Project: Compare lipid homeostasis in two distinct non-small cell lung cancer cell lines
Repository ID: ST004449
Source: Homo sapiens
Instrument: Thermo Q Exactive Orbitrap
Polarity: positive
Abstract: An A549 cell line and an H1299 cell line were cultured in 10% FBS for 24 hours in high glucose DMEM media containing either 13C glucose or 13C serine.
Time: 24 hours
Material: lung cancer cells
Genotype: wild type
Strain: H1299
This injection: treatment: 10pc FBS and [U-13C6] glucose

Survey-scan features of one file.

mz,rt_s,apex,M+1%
882.893,829,6.2e5,-
757.617,829,5.7e5,-
854.799,829,5.5e5,-
712.608,829,4.8e5,67
747.614,829,4.2e5,-
892.927,829,3.9e5,-
755.609,829,3.8e5,-
746.610,829,3.6e5,-
679.470,829,3.5e5,-
732.621,829,2.9e6,41
741.554,829,1.5e6,38
783.649,829,1.4e6,-
763.635,829,8.6e5,-
737.638,829,5.3e5,-
895.937,829,4.1e5,-
660.540,829,3.7e5,-
724.594,830,3.0e6,66
722.587,830,1.6e6,46
1567.192,830,5.0e5,-
683.484,830,4.2e5,-
888.914,830,3.7e5,-
740.551,830,6.8e5,-
972.734,830,4.7e5,-
669.437,831,1.2e6,87
784.652,831,5.5e5,-
773.616,832,3.2e6,-
827.627,832,1.5e6,49
676.528,832,3.6e5,-
870.853,832,3.5e5,-
824.617,832,2.0e6,-
886.632,832,1.8e6,49
889.643,832,1.4e6,68
844.585,832,1.2e6,50
798.621,832,1.1e6,-
867.843,832,7.5e5,-
874.866,832,6.3e5,-
660.431,832,5.3e5,-
794.675,832,4.3e5,-
797.685,832,4.0e5,-
682.480,833,4.7e5,-
871.856,833,4.0e5,-
880.887,833,8.7e5,-
826.623,833,8.4e5,-
795.677,833,6.1e5,-
778.567,833,4.7e5,-
885.903,833,4.6e5,-
802.597,833,3.9e5,-
727.615,834,3.3e6,-
768.591,834,2.4e6,-
781.625,834,1.4e6,-
879.883,834,9.7e5,-
875.870,834,9.5e5,70
756.555,834,9.1e5,50
751.694,834,8.4e5,-
742.572,834,7.8e5,46
808.620,834,6.7e5,-
780.573,834,5.8e5,-
796.681,834,5.4e5,-
859.602,834,5.4e5,-
984.767,834,5.2e5,-
861.823,834,4.7e5,-
791.563,834,4.3e5,-
745.637,834,3.7e5,-
894.934,834,3.7e5,-
971.723,834,3.6e5,-
552.635,834,3.2e5,-
806.607,834,9.2e5,-
832.683,834,3.6e5,-
743.624,835,1.8e6,-
799.586,835,1.5e6,63
759.567,835,1.4e6,-
596.566,835,9.4e5,48
809.620,835,6.5e5,-
863.829,835,6.1e5,-
804.605,835,5.3e5,73
1566.229,835,4.3e5,-
855.803,835,4.1e5,-
803.600,835,4.1e5,-
782.628,835,2.9e6,-
726.612,835,2.3e6,-
742.619,835,2.2e6,-
736.581,835,1.4e6,-
764.560,835,1.3e6,53
825.602,835,8.6e5,48
830.676,835,7.4e5,-
883.897,835,6.4e5,-
816.552,835,6.3e5,60
591.535,835,4.4e5,-
811.631,835,4.3e5,-
859.817,835,4.0e5,-
849.622,835,3.5e5,-
806.570,835,3.4e5,-
877.682,836,2.4e6,63
735.563,836,2.2e6,36
875.676,836,2.0e6,-
793.664,836,1.8e6,30
714.583,836,1.7e6,-
873.669,836,1.7e6,-
874.672,836,1.6e6,-
852.793,836,1.6e6,67
881.696,836,1.2e6,49
750.609,836,1.2e6,-
881.889,836,1.1e6,-
719.600,836,1.1e6,-
858.599,836,1.0e6,-
709.566,836,9.9e5,-
869.849,836,8.0e5,-
754.536,836,7.4e5,45
1222.346,836,7.1e5,53
982.759,836,4.6e5,65
577.519,836,4.2e5,-
970.719,836,4.2e5,-
891.923,836,3.6e5,-
713.580,836,2.3e6,-
876.679,836,1.8e6,-
872.665,836,1.6e6,-
758.636,836,1.6e6,61
792.660,836,1.4e6,-
711.573,836,1.4e6,-
708.563,836,1.2e6,-
751.613,836,9.7e5,-
790.559,836,7.8e5,-
884.614,836,6.5e5,-
835.672,836,6.0e5,-
873.863,836,5.3e5,-
1220.346,836,4.7e5,118
887.910,836,3.8e5,64
754.623,837,2.8e6,-
756.630,837,2.7e6,-
752.616,837,2.3e6,72
715.587,837,2.0e6,67
558.514,837,5.5e5,51
872.859,837,4.4e5,-
802.574,837,3.4e5,-
712.577,837,1.6e6,-
580.496,837,5.2e5,49
818.590,837,3.5e5,-
561.524,837,3.4e5,-
766.573,838,1.8e6,-
828.643,838,1.3e6,-
851.635,838,1.3e6,-
710.570,838,1.1e6,-
880.692,838,9.0e5,-
825.639,838,4.9e5,44
885.617,838,4.3e5,-
889.630,838,3.7e5,-
837.678,838,3.4e5,-
775.545,838,6.9e5,-
887.623,838,5.9e5,-
824.636,838,4.3e5,-
1523.214,838,3.7e5,-
539.497,838,3.6e5,-
782.569,839,2.6e6,51
759.583,839,1.1e6,-
785.577,839,6.3e5,-
660.541,839,4.1e5,-
767.574,839,9.0e5,-
865.836,839,8.8e5,82
868.846,839,6.0e5,-
777.709,840,1.0e6,-
705.614,840,6.7e5,46
771.597,840,4.1e5,-
573.492,840,3.4e5,-
605.315,841,6.0e5,-
1278.354,841,3.9e5,-
758.569,841,2.8e6,-
775.703,841,1.9e6,36
811.653,841,1.4e6,-
1175.814,841,7.4e5,87
572.488,841,5.6e5,-
1079.839,841,3.1e5,-
812.655,842,1.9e6,-
813.659,842,1.8e6,-
815.666,842,1.6e6,72
1108.772,842,1.4e6,72
780.602,842,8.1e5,-
858.665,842,5.3e5,-
778.596,842,4.5e5,-
814.662,843,1.9e6,-
810.649,843,1.6e6,-
915.658,843,1.0e6,76
853.643,843,9.4e5,-
819.679,843,7.8e5,48
784.616,843,5.8e5,-
629.550,843,5.2e5,-
806.570,843,3.8e5,-
588.411,843,3.4e5,75
826.663,843,3.3e6,-
685.435,843,2.5e6,47
775.586,843,8.2e5,-
1342.928,843,7.4e5,114
856.654,843,6.5e5,-
740.599,843,3.9e5,-
1279.353,843,3.6e5,-
958.720,843,3.2e5,-
731.569,844,2.1e6,43
798.541,844,1.9e6,54
732.590,844,1.2e6,41
548.540,844,1.2e6,49
785.590,844,1.1e6,-
